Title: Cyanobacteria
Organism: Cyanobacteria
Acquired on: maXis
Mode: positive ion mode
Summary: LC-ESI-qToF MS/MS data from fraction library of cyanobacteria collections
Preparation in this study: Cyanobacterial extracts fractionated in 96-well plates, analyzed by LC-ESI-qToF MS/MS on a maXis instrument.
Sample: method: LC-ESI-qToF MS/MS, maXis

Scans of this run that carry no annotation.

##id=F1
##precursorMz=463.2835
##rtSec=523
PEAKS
> 235.1572 : 100
> 203.1091 : 93
> 151.0798 : 90
> 109.0614 : 88
> 332.1469 : 83
> 351.1777 : 81
> 443.1508 : 78
> 227.1028 : 75
> 135.0799 : 72
> 149.0990 : 72
> 213.0156 : 70
> 330.1224 : 70
> 190.0925 : 68
> 407.8123 : 68
> 426.1485 : 68
> 382.1953 : 67
> 169.0842 : 64
> 279.0914 : 64
> 331.2190 : 64
> 363.1816 : 62
> 107.0814 : 61
> 277.0735 : 61
> 119.0947 : 59
> 349.0789 : 59
> 392.9702 : 59
> 448.3665 : 59
> 361.0948 : 58
> 136.9973 : 57
> 295.1288 : 55
> 392.1106 : 55
> 235.1022 : 54
> 283.0822 : 54
> 299.1634 : 54
> 141.9567 : 52
> 220.9396 : 52
> 247.0262 : 52

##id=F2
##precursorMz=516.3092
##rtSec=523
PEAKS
> 248.1317 : 100
> 344.1860 : 83
> 373.1833 : 65
> 456.2987 : 58
> 514.5497 : 54
> 231.8726 : 48
> 415.1926 : 42
> 475.2144 : 42
> 125.1004 : 41
> 477.1080 : 41
> 150.0508 : 41
> 167.0768 : 41
> 262.1501 : 41
> 263.0887 : 40
> 439.2140 : 40
> 165.1248 : 39
> 205.1366 : 39
> 230.1182 : 38
> 91.0602 : 37
> 249.1351 : 37
> 320.8766 : 37
> 496.1130 : 37
> 298.1042 : 36
> 189.1334 : 36
> 101.9603 : 35
> 159.1191 : 35
> 161.0228 : 35
> 254.1337 : 35
> 202.1247 : 34
> 266.9085 : 34
> 270.0915 : 34
> 467.9922 : 34
> 162.8945 : 33
> 211.1636 : 33
> 228.1960 : 33
> 241.1928 : 33

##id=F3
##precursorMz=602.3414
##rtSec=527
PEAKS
> 274.1460 : 100
> 228.1421 : 95
> 430.2190 : 95
> 292.1542 : 75
> 256.1323 : 68
> 542.3396 : 68
> 246.1474 : 59
> 370.1972 : 58
> 181.1342 : 50
> 543.3498 : 47
> 89.0149 : 45
> 385.1424 : 44
> 201.1274 : 43
> 243.0600 : 43
> 125.0001 : 41
> 229.1435 : 41
> 126.0928 : 41
> 169.1048 : 41
> 331.2333 : 40
> 287.1349 : 39
> 433.2403 : 39
> 366.2403 : 38
> 298.2277 : 38
> 233.1197 : 36
> 497.3102 : 36
> 421.2569 : 35
> 292.0935 : 35
> 302.1622 : 35
> 347.2686 : 35
> 355.7780 : 35
> 96.0826 : 34
> 153.1063 : 34
> 245.0531 : 34
> 146.0722 : 33
> 149.0941 : 33
> 220.1399 : 33

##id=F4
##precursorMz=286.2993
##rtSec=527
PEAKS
> 220.9348 : 100
> 133.1024 : 52
> 242.2570 : 50
> 250.0948 : 40
> 154.1226 : 39
> 225.1962 : 38
> 235.1144 : 37
> 175.1310 : 36
> 220.8774 : 34
> 185.1148 : 32
> 275.2378 : 30
> 284.6884 : 30
> 266.1707 : 29
> 267.1875 : 28
> 284.2937 : 27

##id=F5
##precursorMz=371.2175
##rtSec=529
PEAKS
> 335.2540 : 100
> 336.2585 : 44
> 369.2522 : 42
> 369.2971 : 38
> 99.0671 : 26
> 276.8186 : 25
> 169.1257 : 23
> 240.0845 : 23
> 243.1906 : 23
> 301.2015 : 22
> 367.2936 : 22
> 117.1480 : 22
> 272.8790 : 22
> 333.2377 : 22
> 353.8663 : 22
> 369.1981 : 21
> 281.1535 : 21
> 368.3968 : 21
> 249.0010 : 20
> 337.2849 : 20
> 368.1867 : 20
> 285.3069 : 19
> 343.2765 : 19
> 368.4503 : 19
> 288.9221 : 19
> 304.2627 : 19
> 325.1548 : 19
> 353.2339 : 19
> 114.0687 : 18
> 185.1231 : 18
> 288.0060 : 18
> 334.8258 : 18
> 355.0804 : 18
> 358.2528 : 18
> 362.8482 : 18
> 369.4327 : 18

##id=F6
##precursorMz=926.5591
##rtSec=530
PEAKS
> 922.0143 : 100
> 923.0134 : 86
> 295.1326 : 66
> 329.1737 : 49
> 215.1036 : 45
> 924.0228 : 44
> 463.2390 : 40
> 513.2885 : 38
> 395.2503 : 37
> 213.0274 : 33
> 229.1200 : 33
> 226.9578 : 32
> 790.0012 : 32
> 257.1516 : 31
> 363.1947 : 31
> 427.2506 : 31
> 464.2411 : 30
> 379.1914 : 27
> 445.2242 : 26
> 738.7629 : 26
> 530.2982 : 25
> 564.3182 : 25
> 381.1975 : 25
> 179.0670 : 24
> 179.1096 : 24
> 243.1360 : 23
> 261.1153 : 23
> 161.0556 : 23
> 376.2231 : 22
> 408.2628 : 22
> 553.1014 : 22
> 821.7068 : 22
> 158.9635 : 21
> 242.9331 : 21
> 586.3661 : 21
> 175.1160 : 21

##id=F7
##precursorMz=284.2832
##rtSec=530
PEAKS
> 247.2383 : 100
> 123.1198 : 81
> 239.1170 : 78
> 192.1810 : 76
> 160.9571 : 74
> 198.9749 : 70
> 250.1644 : 70
> 185.1609 : 69
> 259.8928 : 68
> 237.1452 : 66
> 227.8683 : 65
> 248.8438 : 65
> 100.0739 : 64
> 151.1532 : 64
> 163.1435 : 62
> 181.1616 : 62
> 280.0565 : 62
> 191.1725 : 61
> 247.2703 : 61
> 130.0979 : 59
> 135.0568 : 59
> 169.9834 : 59
> 102.0909 : 58
> 109.0635 : 58
> 123.8590 : 58
> 195.1794 : 58
> 243.1378 : 58
> 194.9583 : 57
> 150.1386 : 55
> 107.0832 : 54
> 265.2493 : 53

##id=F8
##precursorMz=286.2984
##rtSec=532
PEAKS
> 284.2965 : 100
> 121.0992 : 7
> 220.9329 : 7
> 248.2446 : 4
> 223.0630 : 4
> 131.0850 : 4
> 230.2088 : 4
> 243.1254 : 4
> 113.1374 : 4
> 131.0030 : 4

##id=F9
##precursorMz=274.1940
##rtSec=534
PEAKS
> 222.1364 : 100
> 231.2002 : 94
> 223.0748 : 87
> 265.1542 : 85
> 149.1306 : 83
> 231.0762 : 80
> 272.2976 : 78
> 196.1188 : 72
> 139.1113 : 67
> 170.9267 : 67
> 210.1871 : 67
> 217.1545 : 67
> 268.1650 : 67
> 209.1927 : 65
> 235.9575 : 65
> 255.2371 : 56
> 272.1971 : 48

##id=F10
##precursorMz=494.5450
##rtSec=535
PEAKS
> 226.9559 : 100
> 288.9248 : 77
> 240.1398 : 70
> 131.0849 : 62
> 333.2541 : 59
> 159.0788 : 58
> 472.1387 : 56
> 119.0556 : 55
> 274.2152 : 53
> 426.0991 : 53
> 477.8122 : 52
> 327.1745 : 51
> 319.1958 : 49
> 385.1854 : 49
> 203.1402 : 48
> 290.9314 : 48
> 356.9214 : 47
> 460.2868 : 47
> 476.3255 : 47
> 492.8332 : 47
> 289.9138 : 44
> 299.1530 : 44
> 378.8253 : 44
> 425.1629 : 44
> 323.1979 : 43
> 403.1592 : 43
> 242.2819 : 42
> 416.3124 : 42
> 145.1017 : 41
> 201.0945 : 41
> 319.2385 : 41
> 400.2831 : 41
> 234.0840 : 40
> 429.1983 : 40
> 475.0536 : 40
> 433.2750 : 38

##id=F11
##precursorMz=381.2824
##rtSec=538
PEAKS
> 319.1629 : 100
> 323.2184 : 67
> 184.1171 : 52
> 339.2285 : 52
> 107.0917 : 49
> 364.2713 : 46
> 263.1146 : 45
> 363.2843 : 44
> 342.2705 : 43
> 285.2161 : 42
> 327.2108 : 42
> 140.0685 : 41
> 301.1532 : 41
> 315.1518 : 39
> 379.3527 : 39
> 278.8323 : 38
> 317.2044 : 38
> 338.2139 : 38
> 82.0025 : 37
> 251.1664 : 37
> 178.8780 : 35
> 205.1395 : 35
> 239.1602 : 35
> 255.1850 : 35
> 313.2256 : 34
> 367.2745 : 34
> 99.0789 : 33
> 331.2192 : 32

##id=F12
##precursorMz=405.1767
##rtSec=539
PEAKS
> 369.2136 : 100
> 370.2256 : 25
> 371.2164 : 23
> 372.2196 : 18
> 141.1633 : 13
> 360.7389 : 13
> 276.7685 : 12
> 357.2621 : 12
> 280.1827 : 12
> 250.1198 : 11
> 355.1939 : 11
> 159.1214 : 11
> 154.9439 : 11
> 363.8035 : 11
> 367.3425 : 11
> 378.8018 : 10
> 241.1584 : 10
> 270.9815 : 10
> 209.1321 : 9
> 335.8457 : 9
> 363.2988 : 9
> 231.1364 : 9
> 402.1604 : 9
> 369.2599 : 9
> 127.1072 : 9
> 143.0804 : 9
> 292.9034 : 9
> 402.2682 : 9
> 354.0791 : 8
> 361.0414 : 8
> 403.1607 : 7

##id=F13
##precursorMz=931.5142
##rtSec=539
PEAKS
> 261.1445 : 100
> 261.1046 : 83
> 495.2424 : 81
> 289.1584 : 79
> 311.2029 : 76
> 914.5418 : 76
> 395.1754 : 75
> 243.1429 : 74
> 377.1766 : 69
> 497.2780 : 68
> 431.2498 : 67
> 461.2775 : 67
> 581.3792 : 67
> 599.3781 : 67
> 262.1143 : 65
> 353.1974 : 62
> 295.1334 : 61
> 765.5062 : 61
> 809.3887 : 61
> 173.0971 : 60
> 218.1291 : 60
> 399.2044 : 60
> 226.0975 : 58
> 330.1712 : 58
> 507.2701 : 58
> 716.7861 : 58
> 209.0774 : 57
> 243.1716 : 57
> 355.1998 : 57
> 929.5831 : 57
> 193.0840 : 56
> 283.0651 : 56
> 378.2228 : 56
> 239.1013 : 55
> 375.2251 : 55
> 112.0138 : 54

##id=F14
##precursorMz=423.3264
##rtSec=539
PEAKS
> 383.2281 : 100
> 385.2283 : 96
> 109.1029 : 54
> 347.2773 : 50
> 372.8829 : 48
> 233.2168 : 47
> 308.8550 : 46
> 401.2748 : 46
> 186.9466 : 45
> 220.9394 : 42
> 285.1726 : 42
> 387.2502 : 42
> 73.0852 : 41
> 253.1127 : 38
> 409.3808 : 38
> 176.8233 : 37
> 311.1783 : 37
> 344.2131 : 37
> 348.6844 : 37
> 381.8798 : 35
> 62.0215 : 34
> 279.2274 : 34
> 296.3366 : 34
> 386.2495 : 34
> 407.3819 : 34
> 217.0751 : 33
> 262.1787 : 33
> 273.2304 : 33
> 331.2222 : 33
> 421.2031 : 25
> 421.4261 : 25

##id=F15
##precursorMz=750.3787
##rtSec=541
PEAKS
> 709.3788 : 100
> 710.3937 : 27
> 711.3748 : 23
> 710.3792 : 18
> 363.1738 : 17
> 747.5818 : 15
> 595.8300 : 14
> 703.4689 : 14
> 712.3704 : 13
> 394.1346 : 12
> 487.3299 : 12
> 481.2593 : 12
> 187.0750 : 12
> 380.2015 : 12
> 319.1174 : 11
> 466.5374 : 11
> 110.0362 : 11
> 705.4657 : 11
> 467.5353 : 11
> 495.2483 : 11
> 211.1488 : 10
> 637.8046 : 10
> 184.8846 : 9
> 387.1759 : 9
> 679.1367 : 9
> 496.7908 : 9
> 688.0923 : 9
> 713.3801 : 9
> 249.1922 : 9
> 323.8349 : 9
> 443.9059 : 9
> 174.0527 : 9
> 361.2722 : 9
> 468.2241 : 9
> 296.1860 : 9
> 315.2290 : 9

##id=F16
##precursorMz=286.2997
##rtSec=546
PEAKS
> 284.2900 : 100
> 220.9307 : 88
> 238.0471 : 55
> 95.0515 : 53
> 216.9228 : 51
> 228.7945 : 43
> 225.1544 : 41
> 284.3358 : 37

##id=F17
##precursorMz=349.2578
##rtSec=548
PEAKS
> 295.1832 : 100
> 134.1123 : 94
> 213.0851 : 94
> 347.1964 : 94
> 267.0025 : 90
> 309.9088 : 90
> 290.1407 : 88
> 308.1804 : 86
> 347.2924 : 86
> 273.1120 : 84
> 321.3148 : 82
> 247.8838 : 80
> 251.1534 : 80
> 267.2887 : 80
> 138.0288 : 73
> 175.0756 : 73
> 347.2579 : 73
> 319.1565 : 71

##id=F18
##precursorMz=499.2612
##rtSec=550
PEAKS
> 347.1613 : 100
> 467.2551 : 97
> 481.2701 : 88
> 496.5740 : 73
> 226.9541 : 72
> 468.2628 : 64
> 484.2543 : 63
> 348.1636 : 52
> 441.2396 : 52
> 497.3449 : 51
> 482.2726 : 48
> 442.2499 : 41
> 496.8005 : 34
> 497.5742 : 34
> 362.9341 : 33
> 485.2632 : 33
> 329.1518 : 31
> 495.5729 : 29
> 483.2704 : 27
> 493.3817 : 25
> 482.3304 : 24
> 466.2488 : 24
> 299.1994 : 22
> 311.0561 : 22
> 262.1025 : 22
> 313.2150 : 21
> 109.0927 : 21
> 423.2408 : 21
> 435.3934 : 21
> 248.2008 : 20
> 446.0855 : 20
> 220.9990 : 19
> 402.2210 : 19
> 65.0515 : 19
> 229.1049 : 19
> 415.9515 : 19

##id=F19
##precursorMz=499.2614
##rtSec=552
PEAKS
> 481.2715 : 100
> 467.2545 : 86
> 347.1651 : 56
> 348.1700 : 45
> 466.2405 : 40
> 441.2376 : 40
> 482.2741 : 39
> 299.1926 : 37
> 442.2379 : 34
> 226.9530 : 34
> 483.2824 : 31
> 484.2544 : 29
> 496.5761 : 29
> 496.3286 : 27
> 485.2603 : 26
> 281.1834 : 23
> 495.5633 : 21
> 362.9261 : 20
> 497.3339 : 20
> 330.1457 : 18
> 187.0806 : 18
> 133.1025 : 17
> 385.2298 : 16
> 220.9397 : 16
> 151.0080 : 16
> 259.1842 : 16
> 258.0192 : 15
> 300.1989 : 15
> 161.0656 : 15
> 171.0646 : 15
> 496.8446 : 15
> 189.0758 : 15
> 257.2238 : 15
> 229.0596 : 15
> 468.2603 : 14
> 184.0360 : 14

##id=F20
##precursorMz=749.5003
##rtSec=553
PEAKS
> 709.3812 : 100
> 710.3856 : 35
> 711.3824 : 33
> 400.2952 : 19
> 549.3821 : 18
> 747.5613 : 18
> 387.2404 : 17
> 385.2365 : 17
> 703.4476 : 14
> 712.3726 : 13
> 150.1361 : 13
> 673.3097 : 12
> 381.2813 : 10
> 109.1030 : 10
> 459.3309 : 10
> 473.8312 : 10
> 657.4944 : 10
> 661.3970 : 10
> 313.1834 : 10
> 693.3247 : 10
> 747.4758 : 9
> 524.8260 : 9
> 521.3665 : 9
> 632.4282 : 9
> 267.1946 : 9
> 378.9184 : 9
> 386.2330 : 9
> 226.9526 : 9
> 398.2391 : 9
> 709.5055 : 9
> 343.2383 : 8
> 551.7819 : 8
> 683.3658 : 8
> 698.7635 : 8
> 212.8181 : 8
> 329.2005 : 8

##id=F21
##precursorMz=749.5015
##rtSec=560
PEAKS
> 709.3793 : 100
> 313.2093 : 35
> 449.3369 : 31
> 711.3776 : 30
> 710.3898 : 27
> 381.2749 : 24
> 245.1505 : 24
> 229.1231 : 23
> 731.5204 : 22
> 481.3297 : 18
> 531.3796 : 16
> 732.5297 : 16
> 747.5818 : 15
> 437.2946 : 12
> 382.2786 : 12
> 397.2597 : 11
> 717.5096 : 11
> 311.1995 : 11
> 699.4966 : 11
> 380.2648 : 10
> 261.1833 : 10
> 231.1304 : 10
> 485.3329 : 10
> 718.5117 : 10
> 465.3307 : 9
> 327.1972 : 9
> 99.9882 : 9
> 261.1480 : 9
> 716.5107 : 9
> 466.3368 : 9
> 701.4506 : 9
> 175.0862 : 9
> 285.1855 : 9
> 450.3441 : 9
> 329.2076 : 9
> 413.2681 : 9

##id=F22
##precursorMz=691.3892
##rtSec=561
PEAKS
> 369.2524 : 100
> 471.3041 : 98
> 291.1316 : 91
> 674.5285 : 91
> 430.9192 : 89
> 503.2752 : 88
> 285.2090 : 82
> 412.7746 : 82
> 543.8948 : 82
> 200.9476 : 81
> 217.1954 : 81
> 424.9064 : 81
> 621.2064 : 81
> 437.2428 : 79
> 542.5311 : 79
> 209.1235 : 75
> 313.1406 : 75
> 181.1207 : 74
> 333.1231 : 74
> 109.1008 : 72
> 158.9658 : 72
> 530.3387 : 72
> 626.3213 : 70
> 67.0132 : 68
> 184.1385 : 68
> 273.2206 : 68
> 335.2333 : 68
> 627.5102 : 68
> 666.8281 : 68
> 466.5117 : 67
> 571.4156 : 67
> 646.7323 : 67
> 689.4843 : 67
> 339.2941 : 65
> 689.4083 : 65
> 139.0056 : 63

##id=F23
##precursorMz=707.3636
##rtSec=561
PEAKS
> 348.1199 : 100
> 226.9523 : 97
> 235.1295 : 95
> 705.4646 : 95
> 494.5620 : 85
> 236.1286 : 79
> 268.0638 : 79
> 203.0862 : 76
> 369.3174 : 76
> 371.2170 : 71
> 205.1192 : 69
> 299.2079 : 68
> 335.1750 : 68
> 705.6772 : 68
> 149.0601 : 65
> 466.8987 : 65
> 614.7991 : 65
> 663.4916 : 65
> 698.4420 : 65
> 410.7997 : 61
> 450.3364 : 61
> 175.1310 : 60
> 374.2679 : 60
> 637.3824 : 60
> 674.7921 : 60
> 203.1061 : 58
> 245.1901 : 58
> 255.1465 : 58
> 291.1655 : 58
> 310.8626 : 58
> 465.2573 : 58
> 499.2604 : 58
> 679.3546 : 58
> 480.2252 : 56
> 704.4207 : 56
> 495.5608 : 39

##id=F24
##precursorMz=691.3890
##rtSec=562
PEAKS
> 689.2944 : 100
> 689.3910 : 98
> 209.1611 : 92
> 261.1135 : 82
> 267.2110 : 77
> 329.1721 : 75
> 215.1414 : 73
> 247.2077 : 73
> 675.3668 : 73
> 259.1988 : 72
> 519.2737 : 72
> 687.9208 : 72
> 233.1563 : 70
> 284.8094 : 70
> 589.4737 : 70
> 135.1377 : 68
> 229.2042 : 67
> 281.1067 : 67
> 288.9308 : 67
> 330.1803 : 67
> 346.1772 : 67
> 579.0585 : 67
> 684.6621 : 67
> 350.9109 : 65
> 630.5178 : 65
> 687.4384 : 65
> 201.0748 : 63
> 544.4200 : 63
> 221.1143 : 62
> 492.8997 : 62
> 550.3570 : 62
> 635.4350 : 62
> 151.1157 : 60
> 158.0188 : 60
> 216.9229 : 60
> 294.9374 : 60

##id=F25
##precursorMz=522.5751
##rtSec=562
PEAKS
> 270.3073 : 100
> 162.9123 : 71
> 495.7096 : 66
> 280.1364 : 61
> 242.1209 : 59
> 424.4986 : 58
> 519.4460 : 58
> 504.4283 : 57
> 173.1508 : 55
> 481.3428 : 55
> 344.8453 : 53
> 413.1997 : 53
> 479.2579 : 53
> 518.9925 : 53
> 165.1631 : 51
> 349.7784 : 51
> 458.8406 : 51
> 249.9219 : 50
> 520.5865 : 50
> 477.3470 : 49
> 479.1402 : 49
> 368.2056 : 47
> 380.1825 : 47
> 417.1902 : 47
> 509.3708 : 47
> 270.3303 : 46
> 289.1114 : 46
> 184.8881 : 43
> 520.5412 : 34

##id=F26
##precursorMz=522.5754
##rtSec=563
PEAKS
> 321.8860 : 100
> 348.1535 : 100
> 121.1035 : 83
> 506.4550 : 78
> 149.1306 : 75
> 119.0925 : 72
> 453.6624 : 70
> 317.8744 : 69
> 349.2461 : 69
> 157.1019 : 67
> 184.8874 : 66
> 232.1483 : 66
> 283.1323 : 66
> 375.7326 : 66
> 514.6982 : 66
> 204.1314 : 64
> 271.2111 : 64
> 455.5168 : 64
> 480.2602 : 62
> 288.9116 : 61
> 475.2618 : 59
> 479.9680 : 59
> 481.1941 : 59
> 388.2263 : 58
> 465.5151 : 58
> 520.5789 : 58
> 392.2287 : 56
> 405.3240 : 56
> 520.3079 : 56
> 139.1512 : 55
> 320.8636 : 55
> 518.5751 : 55

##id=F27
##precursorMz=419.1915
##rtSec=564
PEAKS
> 383.2322 : 100
> 385.2184 : 33
> 201.1791 : 17
> 108.0908 : 16
> 347.2754 : 16
> 384.2327 : 14
> 317.2111 : 14
> 417.2794 : 14
> 248.7966 : 12
> 353.2432 : 12
> 365.0044 : 12
> 257.2108 : 12
> 369.2067 : 12
> 416.1499 : 12
> 349.1346 : 12
> 159.1165 : 12
> 209.1524 : 12

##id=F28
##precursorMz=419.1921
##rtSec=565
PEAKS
> 383.2324 : 100
> 385.2331 : 50
> 416.3241 : 43
> 395.1624 : 40
> 155.0900 : 32
> 392.0509 : 32
> 383.3317 : 32
> 154.8794 : 30
> 349.2346 : 30
> 384.2365 : 30
> 341.2175 : 28
> 353.3079 : 27
> 372.1952 : 27
> 376.0563 : 27
> 181.0188 : 26
> 401.4661 : 26
> 202.1681 : 25
> 399.0849 : 25
> 350.8843 : 16

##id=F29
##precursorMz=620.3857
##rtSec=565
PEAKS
> 618.4152 : 100
> 549.3200 : 53
> 237.1172 : 52
> 107.0894 : 47
> 185.1010 : 45
> 409.3162 : 44
> 298.9736 : 43
> 121.0946 : 41
> 293.2167 : 40
> 215.1702 : 39
> 305.1671 : 38
> 327.2173 : 38
> 110.1071 : 37
> 434.1019 : 36
> 617.5700 : 36
> 236.9058 : 36
> 335.2547 : 36
> 410.2751 : 36
> 437.2258 : 36
> 256.1360 : 35
> 307.2166 : 35
> 617.4119 : 35
> 215.1119 : 33
> 298.1655 : 33
> 484.3026 : 33
> 201.1609 : 32
> 265.2847 : 32
> 320.1540 : 32
> 350.8954 : 32
> 357.1378 : 32
> 224.0922 : 31
> 294.9301 : 31
> 341.1072 : 31
> 414.8391 : 31
> 424.8916 : 31
> 602.4696 : 31

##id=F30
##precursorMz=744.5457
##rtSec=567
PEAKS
> 313.2143 : 100
> 549.3972 : 51
> 297.1777 : 49
> 709.3778 : 42
> 381.2768 : 42
> 385.2346 : 40
> 327.1882 : 39
> 329.2043 : 34
> 732.5161 : 32
> 465.3409 : 29
> 429.2598 : 28
> 147.1176 : 28
> 241.1924 : 27
> 577.2903 : 27
> 134.0662 : 26
> 431.1836 : 26
> 193.1285 : 25
> 196.1270 : 25
> 245.1486 : 25
> 282.2253 : 25
> 158.1037 : 25
> 171.0696 : 25
> 393.2776 : 25
> 617.4487 : 25
> 95.0863 : 24
> 133.1092 : 24
> 164.1541 : 24
> 285.2526 : 24
> 463.3093 : 24
> 176.9874 : 24
> 600.4589 : 24
> 236.1071 : 23
> 359.9380 : 23
> 411.2764 : 23
> 445.3033 : 23
> 582.2470 : 23

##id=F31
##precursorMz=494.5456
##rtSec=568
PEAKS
> 492.5503 : 100
> 226.9529 : 54
> 270.3179 : 47
> 242.2860 : 46
> 288.9215 : 46
> 466.3402 : 40
> 490.1635 : 31
> 424.9046 : 29
> 169.1230 : 28
> 224.0688 : 28
> 271.3237 : 28
> 160.0921 : 27
> 197.1526 : 27
> 243.2836 : 27
> 465.3315 : 26
> 411.2923 : 25
> 417.9792 : 25
> 381.2815 : 24
> 297.2148 : 24
> 146.9681 : 23
> 351.6905 : 23
> 415.2209 : 23
> 363.2614 : 22
> 458.3930 : 22
> 195.1037 : 22
> 264.0095 : 22
> 327.1962 : 22
> 332.2957 : 22
> 345.2668 : 22
> 416.2720 : 22
> 182.8688 : 21
> 379.2633 : 21
> 429.2232 : 21
> 353.2299 : 21
> 362.9339 : 21
> 461.3251 : 21

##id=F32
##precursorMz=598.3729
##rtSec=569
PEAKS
> 158.9648 : 100
> 284.0475 : 77
> 535.5082 : 74
> 581.3021 : 66
> 595.3902 : 64
> 297.1702 : 62
> 211.2069 : 58
> 318.9756 : 58
> 427.2505 : 58
> 438.0552 : 58
> 554.8485 : 58
> 562.3560 : 58
> 554.4736 : 57
> 596.4540 : 57
> 469.2589 : 55
> 524.5891 : 55
> 595.9158 : 55
> 105.0726 : 54
> 268.2727 : 51
> 362.9192 : 51
> 431.9077 : 51
> 220.9397 : 50
> 259.9153 : 50
> 291.1624 : 49
> 412.2536 : 49
> 226.9470 : 47
> 246.1106 : 47
> 319.1426 : 47
> 596.4056 : 42

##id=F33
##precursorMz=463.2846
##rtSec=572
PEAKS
> 226.9498 : 100
> 351.1810 : 92
> 330.8676 : 76
> 178.1757 : 70
> 243.1376 : 70
> 181.1259 : 69
> 448.3790 : 68
> 460.8206 : 66
> 398.3899 : 65
> 227.1807 : 63
> 232.1119 : 63
> 239.1507 : 61
> 278.1544 : 61
> 447.3639 : 61
> 350.6982 : 58
> 91.0544 : 57
> 386.3893 : 57
> 148.0171 : 55
> 269.7610 : 55
> 271.2373 : 55
> 297.2249 : 55
> 380.8578 : 55
> 158.9634 : 54
> 202.1712 : 54
> 239.1230 : 54
> 243.9389 : 54
> 420.9424 : 54
> 135.0529 : 53
> 155.1051 : 53
> 264.2066 : 53
> 347.1812 : 53
> 231.2062 : 51
> 263.9608 : 51
> 447.2881 : 51

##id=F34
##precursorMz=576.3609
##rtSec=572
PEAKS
> 574.3932 : 100
> 573.4011 : 93
> 352.0562 : 84
> 371.1635 : 67
> 442.8675 : 63
> 109.1009 : 62
> 263.1240 : 59
> 229.0896 : 57
> 262.8852 : 57
> 504.8483 : 54
> 297.1769 : 53
> 515.0460 : 53
> 573.3646 : 53
> 158.9592 : 51
> 232.1332 : 51
> 352.9643 : 51
> 394.7238 : 51
> 508.1315 : 51
> 220.9307 : 50
> 365.2021 : 49
> 467.2731 : 47
> 477.1859 : 47
> 513.3896 : 47
> 258.1693 : 46
> 282.2890 : 46
> 445.6858 : 46
> 446.2448 : 46
> 522.5849 : 46
> 573.9102 : 45
> 226.9624 : 42
> 572.4350 : 36

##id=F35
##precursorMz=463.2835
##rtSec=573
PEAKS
> 299.2006 : 100
> 135.0540 : 88
> 226.9555 : 78
> 207.1023 : 67
> 403.1632 : 64
> 335.9627 : 63
> 377.2813 : 62
> 201.1679 : 54
> 426.7691 : 54
> 461.2523 : 54
> 109.1071 : 53
> 123.1203 : 52
> 225.0768 : 52
> 359.1420 : 52
> 95.0825 : 51
> 460.2764 : 51
> 235.1449 : 49
> 229.1921 : 48
> 327.2177 : 48
> 197.0648 : 47
> 219.0981 : 47
> 161.0833 : 46
> 185.0390 : 46
> 255.2166 : 46
> 443.3696 : 46
> 163.1104 : 45
> 231.1820 : 45
> 279.1612 : 45
> 351.1682 : 45
> 448.3622 : 45
> 145.9877 : 44
> 213.1666 : 44
> 275.1982 : 44
> 287.0372 : 44
> 352.7886 : 44
> 185.8928 : 43

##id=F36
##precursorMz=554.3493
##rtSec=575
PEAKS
> 552.3615 : 100
> 551.3584 : 79
> 220.9366 : 45
> 371.2286 : 43
> 510.3142 : 43
> 527.9811 : 43
> 294.1721 : 43
> 366.2564 : 42
> 195.0694 : 41
> 267.0807 : 38
> 420.7872 : 38
> 426.2757 : 38
> 543.9043 : 38
> 183.0706 : 37
> 418.8828 : 37
> 197.1290 : 36
> 297.1288 : 36
> 402.7956 : 36
> 268.9444 : 35
> 551.8719 : 35
> 331.2080 : 34
> 525.3320 : 34
> 534.5594 : 34
> 227.1177 : 33
> 485.1796 : 33
> 152.0443 : 32
> 155.0679 : 31
> 179.0349 : 31
> 487.8706 : 31
> 552.2072 : 31
> 551.6180 : 30
> 515.2144 : 27

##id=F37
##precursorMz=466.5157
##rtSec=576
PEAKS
> 464.3083 : 100
> 463.3042 : 72
> 205.1194 : 21
> 241.0629 : 20
> 327.7112 : 20
> 161.0970 : 19
> 426.8472 : 19
> 298.6851 : 19
> 344.7750 : 19
> 161.1313 : 18
> 284.8026 : 18
> 407.2457 : 17
> 221.2089 : 17
> 241.0134 : 17
> 243.2870 : 17
> 349.2909 : 17
> 340.0316 : 16
> 355.2151 : 16
> 120.9656 : 16
> 166.8684 : 16
> 242.2876 : 16
> 308.1666 : 16
> 355.1251 : 16
> 317.2484 : 15
> 383.2621 : 15
> 325.2586 : 15
> 362.7531 : 15
> 199.0507 : 14
> 353.8099 : 14
> 464.5067 : 14

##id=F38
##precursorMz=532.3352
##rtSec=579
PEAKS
> 529.3744 : 100
> 226.9490 : 74
> 380.2719 : 63
> 190.0926 : 59
> 201.0861 : 57
> 431.2503 : 53
> 521.8638 : 53
> 365.7389 : 51
> 444.3510 : 51
> 330.0719 : 50
> 495.3286 : 50
> 336.7623 : 50
> 453.7899 : 50
> 215.1794 : 49
> 522.3715 : 49
> 496.3302 : 47
> 166.0904 : 46
> 465.7903 : 46
> 184.9796 : 45
> 353.0842 : 45
> 466.3274 : 44
> 487.8007 : 44
> 137.0929 : 43
> 158.9660 : 43
> 261.2357 : 43
> 371.2481 : 43
> 430.9197 : 43
> 149.1331 : 42
> 491.1207 : 42
> 341.3395 : 41
> 467.8027 : 41
> 515.4258 : 41
> 529.3398 : 41
> 362.9201 : 40
> 431.3123 : 40
> 287.0980 : 39

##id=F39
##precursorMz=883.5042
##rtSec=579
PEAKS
> 749.5369 : 100
> 839.4820 : 62
> 750.5470 : 58
> 751.5427 : 50
> 314.9821 : 44
> 682.8511 : 42
> 197.0845 : 42
> 329.1649 : 41
> 207.9626 : 40
> 414.2824 : 40
> 165.1376 : 38
> 432.1725 : 38
> 801.7808 : 38
> 868.8029 : 36
> 389.1173 : 35
> 576.3462 : 35
> 837.7550 : 35
> 187.0697 : 35
> 219.0917 : 35
> 495.5866 : 35
> 393.3177 : 33
> 563.2909 : 33
> 244.1443 : 32
> 662.3876 : 32
> 834.5358 : 32
> 881.5483 : 32
> 339.1222 : 32
> 402.9716 : 32
> 492.2902 : 32
> 537.3013 : 32
> 229.1109 : 31
> 260.1753 : 31
> 270.9688 : 31
> 401.2316 : 31
> 433.3276 : 31
> 676.3137 : 31

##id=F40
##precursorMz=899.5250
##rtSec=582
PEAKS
> 295.1273 : 100
> 363.1953 : 96
> 463.2479 : 57
> 364.1925 : 51
> 177.0895 : 44
> 259.1650 : 39
> 345.1966 : 38
> 896.5315 : 36
> 259.0913 : 33
> 355.2213 : 31
> 897.5446 : 31
> 262.1211 : 30
> 180.1071 : 29
> 229.1195 : 29
> 434.8452 : 28
> 613.3878 : 28
> 271.1752 : 27
> 581.3741 : 27
> 257.1577 : 27
> 280.0965 : 27
> 315.2011 : 27
> 321.2296 : 27
> 234.0933 : 26
> 368.2286 : 26
> 382.2149 : 26
> 249.1517 : 26
> 425.2411 : 26
> 465.1977 : 26
> 514.3130 : 26
> 763.5135 : 26
> 301.1832 : 25
> 243.1492 : 25
> 451.3058 : 25
> 187.1133 : 24
> 325.2278 : 24
> 497.2993 : 24
